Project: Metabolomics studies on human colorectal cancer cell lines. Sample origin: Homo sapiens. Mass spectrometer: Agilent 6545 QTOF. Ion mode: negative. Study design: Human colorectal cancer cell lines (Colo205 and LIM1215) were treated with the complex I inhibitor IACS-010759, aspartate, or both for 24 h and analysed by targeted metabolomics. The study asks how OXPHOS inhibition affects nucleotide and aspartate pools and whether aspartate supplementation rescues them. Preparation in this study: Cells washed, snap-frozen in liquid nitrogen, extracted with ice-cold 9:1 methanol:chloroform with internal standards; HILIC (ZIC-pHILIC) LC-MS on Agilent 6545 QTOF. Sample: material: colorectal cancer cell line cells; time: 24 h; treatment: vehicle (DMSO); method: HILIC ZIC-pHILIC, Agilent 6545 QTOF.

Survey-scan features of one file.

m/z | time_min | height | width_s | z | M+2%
200.002 | 8.77 | 2.5e3 | 20 | - | -
247.454 | 8.78 | 3.5e3 | 9 | - | -
323.100 | 8.78 | 2.1e3 | 9 | - | -
342.047 | 8.82 | 2.3e3 | 21 | - | -
344.040 | 8.83 | 4.2e3 | 8 | - | -
281.003 | 8.83 | 3.8e3 | 55 | - | -
394.998 | 8.84 | 4.6e3 | 30 | - | -
60.019 | 8.84 | 2.1e3 | 12 | - | -
438.241 | 8.85 | 2.3e3 | 13 | - | -
434.099 | 8.86 | 5.7e3 | 202 | - | -
342.047 | 8.89 | 2.5e3 | 5 | - | -
247.452 | 8.91 | 3.6e3 | 4 | - | -
199.007 | 8.92 | 2.1e3 | 13 | - | -
250.977 | 8.93 | 3.0e3 | 58 | - | -
253.018 | 8.93 | 2.8e3 | 32 | - | -
347.103 | 8.94 | 2.9e3 | 202 | - | -
139.999 | 8.97 | 2.2e3 | 184 | - | -
293.197 | 8.98 | 2.5e3 | 32 | - | -
120.053 | 9.01 | 5.9e3 | 14 | - | -
344.061 | 9.02 | 2.8e3 | 5 | - | -
331.001 | 9.02 | 2.5e3 | 7 | - | -
434.124 | 9.04 | 2.5e3 | 9 | - | -
312.174 | 9.04 | 2.4e3 | 3 | - | -
134.062 | 9.05 | 3.8e3 | 24 | - | -
544.991 | 9.05 | 2.8e3 | 5 | - | -
132.013 | 9.05 | 2.5e3 | 24 | - | -
189.032 | 9.06 | 3.0e3 | 11 | - | -
339.221 | 9.09 | 2.7e3 | 45 | - | -
134.047 | 9.11 | 7.2e3 | 24 | - | -
344.041 | 9.12 | 4.0e3 | 4 | - | -
471.966 | 9.12 | 2.8e3 | 43 | - | -
208.026 | 9.12 | 2.2e3 | 41 | - | -
172.975 | 9.13 | 2.7e3 | 75 | - | -
444.996 | 9.16 | 3.4e3 | 5 | - | -
312.171 | 9.16 | 2.4e3 | 106 | - | -
418.099 | 9.20 | 5.3e3 | 11 | - | -
265.148 | 9.20 | 2.6e3 | 120 | - | -
283.284 | 9.20 | 2.3e3 | 66 | - | -
400.078 | 9.23 | 4.8e3 | 3 | 1 | -
110.976 | 9.24 | 4.5e3 | 23 | - | -
111.000 | 9.24 | 3.8e3 | 235 | - | -
389.078 | 9.24 | 2.6e3 | 63 | - | -
87.007 | 9.24 | 2.1e3 | 89 | - | -
281.002 | 9.25 | 3.8e3 | 36 | - | -
437.088 | 9.25 | 2.2e3 | 106 | - | -
544.319 | 9.27 | 2.7e3 | 16 | - | -
331.000 | 9.28 | 2.6e3 | 13 | - | -
245.004 | 9.29 | 3.3e3 | 226 | - | -
391.093 | 9.31 | 2.8e3 | 143 | - | -
324.082 | 9.31 | 2.8e3 | 11 | - | -
256.059 | 9.31 | 2.7e3 | 31 | - | -
391.116 | 9.32 | 2.2e3 | 5 | - | -
530.304 | 9.33 | 3.0e3 | 20 | - | -
544.294 | 9.34 | 5.4e3 | 32 | - | -
446.203 | 9.34 | 4.6e3 | 20 | - | -
323.100 | 9.34 | 4.5e3 | 34 | - | -
84.021 | 9.34 | 3.1e3 | 61 | - | -
353.100 | 9.34 | 2.6e3 | 165 | - | -
112.028 | 9.34 | 2.6e3 | 58 | - | -
516.263 | 9.34 | 2.4e3 | 38 | - | -
94.005 | 9.34 | 2.2e3 | 166 | - | -
399.058 | 9.36 | 3.7e3 | 34 | - | -
531.282 | 9.36 | 2.3e3 | 30 | - | -
278.041 | 9.36 | 2.3e3 | 37 | - | -
147.086 | 9.36 | 2.1e3 | 33 | - | -
244.100 | 9.37 | 7.7e3 | 28 | 1 | -
282.102 | 9.37 | 6.7e3 | 30 | - | -
418.099 | 9.37 | 5.0e3 | 9 | - | -
244.118 | 9.37 | 4.3e3 | 31 | - | -
324.078 | 9.37 | 3.2e3 | 37 | - | -
459.196 | 9.38 | 6.7e3 | 20 | - | -
456.235 | 9.38 | 5.1e3 | 37 | - | -
226.089 | 9.38 | 4.8e3 | 22 | - | -
189.035 | 9.38 | 3.2e3 | 21 | - | -
401.056 | 9.38 | 3.1e3 | 37 | - | -
346.014 | 9.38 | 2.9e3 | 37 | - | -
303.079 | 9.38 | 2.7e3 | 37 | - | -
446.228 | 9.38 | 2.5e3 | 3 | - | -
88.052 | 9.39 | 9.6e3 | 31 | - | -
549.175 | 9.39 | 5.8e3 | 18 | - | -
104.011 | 9.39 | 5.6e3 | 47 | - | -
304.066 | 9.39 | 2.6e3 | 44 | - | -
444.227 | 9.39 | 2.5e3 | 15 | - | -
693.971 | 9.39 | 2.1e3 | 554 | - | -
86.012 | 9.40 | 9.0e3 | 490 | - | -
226.107 | 9.40 | 2.8e3 | 32 | - | -
212.100 | 9.40 | 2.7e3 | 28 | - | -
545.297 | 9.40 | 2.4e3 | 35 | - | -
504.027 | 9.40 | 2.3e3 | 30 | - | -
342.047 | 9.40 | 2.2e3 | 6 | - | -
220.108 | 9.41 | 1.0e4 | 27 | - | -
240.085 | 9.41 | 1.0e4 | 34 | - | -
399.080 | 9.41 | 2.3e3 | 27 | - | -
385.072 | 9.41 | 2.1e3 | 36 | - | -
309.112 | 9.42 | 3.0e3 | 22 | - | -
489.164 | 9.42 | 2.4e3 | 19 | - | -
120.053 | 9.43 | 5.6e3 | 7 | - | -
66.020 | 9.43 | 3.2e3 | 85 | - | -
262.086 | 9.43 | 2.7e3 | 26 | - | -
609.139 | 9.43 | 2.2e3 | 17 | - | -
321.101 | 9.45 | 6.0e3 | 36 | - | -
240.103 | 9.45 | 5.1e3 | 34 | - | -
444.203 | 9.45 | 4.8e3 | 20 | - | -
394.997 | 9.45 | 4.6e3 | 25 | - | -
558.310 | 9.45 | 3.2e3 | 30 | - | -
571.186 | 9.46 | 6.3e3 | 39 | - | -
235.007 | 9.46 | 4.2e3 | 156 | - | -
344.050 | 9.46 | 3.8e3 | 35 | - | -
467.181 | 9.46 | 2.5e3 | 19 | - | -
211.115 | 9.47 | 7.3e3 | 26 | - | -
530.279 | 9.47 | 6.4e3 | 34 | - | -
138.018 | 9.47 | 2.6e3 | 37 | - | -
393.069 | 9.47 | 2.2e3 | 20 | - | -
103.999 | 9.48 | 1.1e4 | 45 | - | -
262.067 | 9.48 | 4.4e3 | 37 | - | -
255.086 | 9.48 | 2.4e3 | 32 | - | -
239.158 | 9.49 | 4.3e3 | 138 | - | -
459.221 | 9.49 | 3.2e3 | 5 | - | -
446.228 | 9.49 | 2.1e3 | 11 | - | -
188.052 | 9.50 | 3.0e3 | 125 | - | -
422.036 | 9.50 | 3.0e3 | 36 | - | -
482.002 | 9.50 | 2.2e3 | 30 | - | -
235.009 | 9.51 | 3.9e3 | 10 | - | -
243.103 | 9.51 | 2.8e3 | 20 | - | -
167.107 | 9.51 | 2.5e3 | 28 | - | -
253.019 | 9.51 | 2.4e3 | 26 | - | -
401.078 | 9.51 | 2.3e3 | 26 | - | -
572.189 | 9.53 | 2.5e3 | 30 | - | -
549.198 | 9.53 | 2.3e3 | 5 | - | -
393.071 | 9.54 | 2.1e3 | 22 | - | -
99.045 | 9.55 | 2.7e3 | 27 | - | -
434.124 | 9.55 | 2.1e3 | 18 | - | -
392.091 | 9.56 | 5.4e3 | 46 | - | -
195.005 | 9.56 | 2.4e3 | 124 | - | -
295.003 | 9.57 | 2.9e3 | 49 | - | -
250.976 | 9.57 | 2.2e3 | 9 | - | -
560.899 | 9.58 | 8.0e3 | 21 | - | -
120.053 | 9.58 | 5.3e3 | 4 | - | -
233.039 | 9.58 | 3.5e3 | 179 | - | -
544.991 | 9.58 | 2.8e3 | 5 | - | -
339.221 | 9.58 | 2.6e3 | 29 | - | -
581.959 | 9.58 | 2.6e3 | 312 | - | -
418.099 | 9.59 | 4.7e3 | 9 | - | -
392.068 | 9.60 | 1.0e4 | 45 | - | -
530.304 | 9.63 | 2.3e3 | 16 | - | -
488.962 | 9.64 | 2.2e3 | 85 | - | -
302.085 | 9.66 | 2.1e3 | 13 | - | -
416.112 | 9.67 | 4.4e3 | 10 | - | -
302.064 | 9.67 | 4.1e3 | 14 | - | -
84.952 | 9.68 | 6.7e3 | 19 | - | -
96.978 | 9.69 | 2.9e3 | 51 | - | -
594.988 | 9.72 | 2.1e3 | 10 | - | -
82.966 | 9.73 | 8.3e3 | 23 | - | -
544.991 | 9.73 | 2.9e3 | 7 | - | -
603.987 | 9.73 | 2.9e3 | 7 | - | -
400.077 | 9.74 | 4.2e3 | 5 | - | -
342.046 | 9.75 | 2.3e3 | 8 | - | -
247.448 | 9.76 | 3.3e3 | 7 | - | -
84.963 | 9.77 | 3.6e3 | 20 | - | -
189.033 | 9.77 | 3.3e3 | 18 | - | -
164.035 | 9.78 | 3.2e3 | 106 | - | -
344.041 | 9.80 | 4.1e3 | 72 | - | -
436.110 | 9.82 | 3.6e3 | 15 | - | -
344.061 | 9.82 | 2.7e3 | 20 | - | -
326.187 | 9.82 | 2.7e3 | 87 | - | -
373.104 | 9.85 | 2.7e3 | 60 | - | -
293.196 | 9.85 | 2.7e3 | 22 | - | -
247.457 | 9.90 | 3.0e3 | 9 | - | -
130.051 | 9.91 | 9.1e3 | 30 | - | -
281.003 | 9.91 | 4.2e3 | 39 | - | -
418.099 | 9.92 | 4.6e3 | 9 | - | -
342.046 | 9.93 | 2.2e3 | 7 | - | -
560.899 | 9.94 | 7.7e3 | 16 | - | -
402.199 | 9.94 | 2.2e3 | 32 | - | -
444.996 | 9.95 | 3.8e3 | 3 | - | -
394.997 | 9.96 | 4.2e3 | 8 | - | -
488.965 | 9.96 | 2.2e3 | 3 | - | -
416.112 | 9.99 | 4.6e3 | 16 | - | -
130.065 | 9.99 | 4.0e3 | 28 | - | -
436.111 | 9.99 | 3.6e3 | 9 | - | -
250.976 | 9.99 | 2.2e3 | 13 | - | -
166.033 | 10.01 | 6.1e3 | 24 | - | -
253.018 | 10.01 | 2.7e3 | 50 | - | -
81.046 | 10.03 | 2.2e3 | 62 | - | -
331.001 | 10.09 | 3.2e3 | 52 | - | -
603.987 | 10.09 | 2.6e3 | 6 | - | -
357.931 | 10.10 | 2.4e3 | 335 | - | -
434.121 | 10.11 | 2.7e3 | 7 | - | -
108.020 | 10.11 | 2.2e3 | 131 | - | -
166.070 | 10.12 | 3.1e3 | 61 | - | -
381.001 | 10.12 | 2.2e3 | 84 | - | -
190.089 | 10.15 | 2.3e3 | 18 | - | -
190.072 | 10.16 | 4.9e3 | 22 | - | -
471.966 | 10.18 | 2.4e3 | 13 | - | -
189.033 | 10.20 | 3.2e3 | 31 | - | -
227.092 | 10.21 | 8.3e3 | 37 | - | -
227.111 | 10.21 | 4.7e3 | 24 | - | -
135.045 | 10.21 | 2.5e3 | 27 | - | -
60.994 | 10.25 | 4.6e3 | 32 | - | -
61.004 | 10.25 | 2.5e3 | 35 | - | -
